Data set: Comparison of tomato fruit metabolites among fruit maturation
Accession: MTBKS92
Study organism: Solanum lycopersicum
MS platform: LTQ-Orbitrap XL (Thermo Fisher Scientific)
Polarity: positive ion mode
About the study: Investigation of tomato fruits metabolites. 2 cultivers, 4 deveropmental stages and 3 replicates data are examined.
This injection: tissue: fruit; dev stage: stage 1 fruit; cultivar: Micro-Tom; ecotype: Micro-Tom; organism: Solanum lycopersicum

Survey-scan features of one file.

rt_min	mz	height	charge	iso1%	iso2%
0.40	327.427	3.6e4	-	-	-
0.60	195.088	2.9e5	-	-	-
0.66	171.066	3.2e5	-	-	-
0.68	160.181	2.5e5	-	-	-
0.68	327.437	1.1e5	-	-	-
0.70	269.949	3.3e5	-	-	-
0.70	270.945	3.1e5	-	-	-
0.70	216.951	2.5e5	-	-	-
0.70	329.005	2.1e5	-	-	-
0.70	353.947	2.0e5	-	-	-
0.70	468.914	1.8e5	-	-	-
0.70	283.026	1.6e5	-	-	-
0.70	296.942	1.6e5	-	-	-
0.70	189.733	1.1e5	-	-	-
0.70	357.000	9.8e4	-	-	-
0.70	192.062	9.3e4	-	-	-
0.70	189.756	9.0e4	-	-	-
0.70	189.752	8.7e4	-	-	-
0.70	112.112	6.7e4	-	-	-
0.70	198.373	6.5e4	-	-	-
0.70	189.696	4.4e4	-	-	-
0.72	218.984	3.3e5	-	-	-
0.72	216.072	3.2e5	-	-	-
0.72	145.017	2.8e5	-	-	-
0.72	227.984	2.7e5	-	-	-
0.72	199.152	2.6e5	-	-	-
0.72	140.962	2.3e5	-	-	-
0.72	211.093	1.8e5	-	-	-
0.72	254.942	1.8e5	-	-	-
0.72	130.965	1.6e5	-	-	-
0.72	187.081	1.5e5	-	-	-
0.72	577.677	1.5e5	-	-	-
0.72	142.071	1.5e5	-	-	-
0.72	143.997	1.5e5	-	-	-
0.72	577.708	1.5e5	-	-	-
0.72	189.736	1.5e5	-	-	-
0.72	174.025	1.4e5	-	-	-
0.72	189.743	1.4e5	-	-	-
0.72	189.739	1.3e5	-	-	-
0.72	181.988	1.3e5	-	-	-
0.72	189.759	1.2e5	-	-	-
0.72	189.728	1.2e5	-	-	-
0.72	189.747	1.2e5	-	-	-
0.72	199.149	1.1e5	-	-	-
0.72	472.245	1.1e5	-	-	-
0.72	189.715	1.1e5	-	-	-
0.72	577.741	1.0e5	-	-	-
0.72	102.970	9.9e4	-	-	-
0.72	577.819	9.1e4	-	-	-
0.72	577.719	9.0e4	-	-	-
0.72	228.968	9.0e4	-	-	-
0.72	577.619	9.0e4	-	-	-
0.72	577.646	8.9e4	-	-	-
0.72	680.032	8.8e4	-	-	-
0.72	189.766	8.7e4	-	-	-
0.72	189.708	8.6e4	-	-	-
0.72	100.024	8.5e4	-	-	-
0.72	189.763	8.3e4	-	-	-
0.72	309.987	7.7e4	-	-	-
0.72	577.835	7.7e4	-	-	-
0.72	189.704	7.3e4	-	-	-
0.72	189.771	6.7e4	-	-	-
0.72	577.631	6.7e4	-	-	-
0.72	577.663	6.3e4	-	-	-
0.72	198.367	6.3e4	-	-	-
0.72	198.370	6.3e4	-	-	-
0.72	346.956	5.8e4	-	-	-
0.72	189.701	5.3e4	-	-	-
0.72	199.234	4.9e4	-	-	-
0.72	189.779	4.3e4	-	-	-
0.74	130.086	2.2e5	-	-	-
0.74	112.087	1.7e5	-	-	-
0.74	327.448	1.7e5	-	-	-
0.74	577.587	1.4e5	-	-	-
0.74	327.455	1.4e5	-	-	-
0.74	189.731	1.2e5	-	-	-
0.74	189.723	1.2e5	-	-	-
0.74	189.754	1.2e5	-	-	-
0.74	189.750	1.1e5	-	-	-
0.74	189.761	1.1e5	-	-	-
0.74	189.719	1.1e5	-	-	-
0.74	577.753	7.7e4	-	-	-
0.74	577.730	7.6e4	-	-	-
0.74	189.774	7.4e4	-	-	-
0.74	189.769	6.7e4	-	-	-
0.74	189.711	6.7e4	-	-	-
0.74	199.070	6.4e4	-	-	-
0.74	577.552	5.5e4	-	-	-
0.74	796.604	5.4e4	-	-	-
0.74	577.567	5.0e4	3	131	-
0.74	199.143	4.7e4	-	-	-
0.74	658.072	4.5e4	-	-	-
0.74	199.134	3.9e4	-	-	-
0.76	577.762	6.0e4	-	-	-
0.79	203.223	2.1e5	-	-	-
0.79	336.949	1.9e5	-	-	-
0.79	234.181	1.3e5	-	-	-
0.81	429.240	7.6e4	-	-	-
0.83	171.017	1.8e5	-	-	-
0.83	188.176	1.6e5	-	-	-
0.83	143.050	1.4e5	-	-	-
0.83	266.160	1.3e5	-	-	-
0.83	104.105	8.0e4	-	-	-
0.83	131.542	5.9e4	-	-	-
0.83	301.017	4.3e4	-	-	-
0.85	465.041	2.4e5	-	-	-
0.85	399.090	1.7e5	-	-	-
0.85	455.116	1.4e5	-	-	-
0.85	309.058	1.0e5	-	-	-
0.85	246.181	7.3e4	-	-	-
0.87	546.597	1.7e5	-	-	-
0.87	201.016	1.5e5	-	-	-
0.87	322.150	1.5e5	-	-	-
0.87	122.537	1.4e5	-	-	-
0.87	106.075	1.3e5	-	-	-
0.87	179.129	9.5e4	-	-	-
0.87	324.049	7.7e4	-	-	-
0.87	105.068	6.8e4	-	-	-
0.89	293.063	2.9e5	-	-	-
0.89	191.103	2.7e5	-	-	-
0.89	489.192	2.4e5	-	-	-
0.89	323.074	1.9e5	-	-	-
0.89	110.060	1.7e5	-	-	-
0.89	518.208	1.6e5	-	-	-
0.89	707.222	1.4e5	-	-	-
0.89	129.066	1.4e5	-	-	-
0.89	462.182	1.1e5	-	-	-
0.89	284.134	7.6e4	-	-	-
0.89	818.277	5.0e4	-	-	-
0.91	351.069	3.2e5	-	-	-
0.91	101.060	2.6e5	-	-	-
0.91	307.043	2.6e5	-	-	-
0.91	175.108	2.3e5	-	-	-
0.91	146.081	2.0e5	-	-	-
0.91	268.085	1.9e5	-	-	-
0.91	276.119	1.9e5	-	-	-
0.91	263.016	1.8e5	-	-	-
0.91	475.177	1.5e5	-	-	-
0.91	260.053	1.5e5	-	-	-
0.91	337.090	1.5e5	-	-	-
0.91	335.064	1.4e5	-	-	-
0.91	432.171	1.3e5	-	-	-
0.91	321.058	1.2e5	-	-	-
0.91	1044.383	1.1e5	-	-	-
0.91	631.148	1.1e5	-	-	-
0.91	144.066	1.0e5	-	-	-
0.91	176.103	9.2e4	-	-	-
0.91	142.086	8.4e4	-	-	-
0.91	362.085	8.2e4	-	-	-
0.91	122.027	7.5e4	-	-	-
0.91	206.152	6.0e4	-	-	-
0.91	101.071	5.7e4	-	-	-
0.91	186.076	5.6e4	-	-	-
0.91	577.576	5.3e4	-	-	-
0.91	609.190	4.6e4	-	-	-
0.91	577.631	4.2e4	-	-	-
0.91	125.023	3.1e4	-	-	-
0.93	170.081	3.3e5	-	-	-
0.93	282.120	3.2e5	-	-	-
0.93	310.113	3.1e5	-	-	-
0.93	256.129	3.1e5	-	-	-
0.93	650.207	2.9e5	-	-	-
0.93	284.099	2.8e5	-	-	-
0.93	189.123	2.7e5	-	-	-
0.93	238.092	2.7e5	-	-	-
0.93	188.092	2.4e5	-	-	-
0.93	377.048	2.4e5	-	-	-
0.93	206.102	2.1e5	-	-	-
0.93	174.112	2.1e5	-	-	-
0.93	683.143	2.0e5	-	-	-
0.93	222.097	2.0e5	-	-	-
0.93	230.983	2.0e5	-	-	-
0.93	219.098	1.8e5	-	-	-
0.93	305.063	1.7e5	-	-	-
0.93	277.032	1.6e5	-	-	-
0.93	342.140	1.6e5	-	-	-
0.93	685.240	1.5e5	-	-	-
0.93	152.057	1.5e5	-	-	-
0.93	174.076	1.3e5	-	-	-
0.93	263.087	1.3e5	-	-	-
0.93	309.088	1.2e5	-	-	-
0.93	513.122	1.2e5	-	-	-
0.93	346.047	1.1e5	-	-	-
0.93	241.155	1.1e5	-	-	-
0.93	344.091	1.1e5	-	-	-
0.93	162.022	9.9e4	-	-	-
0.93	229.155	9.8e4	-	-	-
0.93	482.108	9.5e4	-	-	-
0.93	168.066	9.5e4	-	-	-
0.93	128.071	8.7e4	-	-	-
0.93	335.074	8.7e4	-	-	-
0.93	197.081	8.5e4	-	-	-
0.93	339.092	8.2e4	-	-	-
0.93	181.071	7.1e4	-	-	-
0.93	885.248	6.7e4	-	-	-
0.93	123.055	6.4e4	-	-	-
0.93	271.081	5.8e4	-	-	-
0.93	152.071	5.3e4	-	-	-
0.93	577.642	4.6e4	-	-	-
0.93	456.996	4.2e4	-	-	-
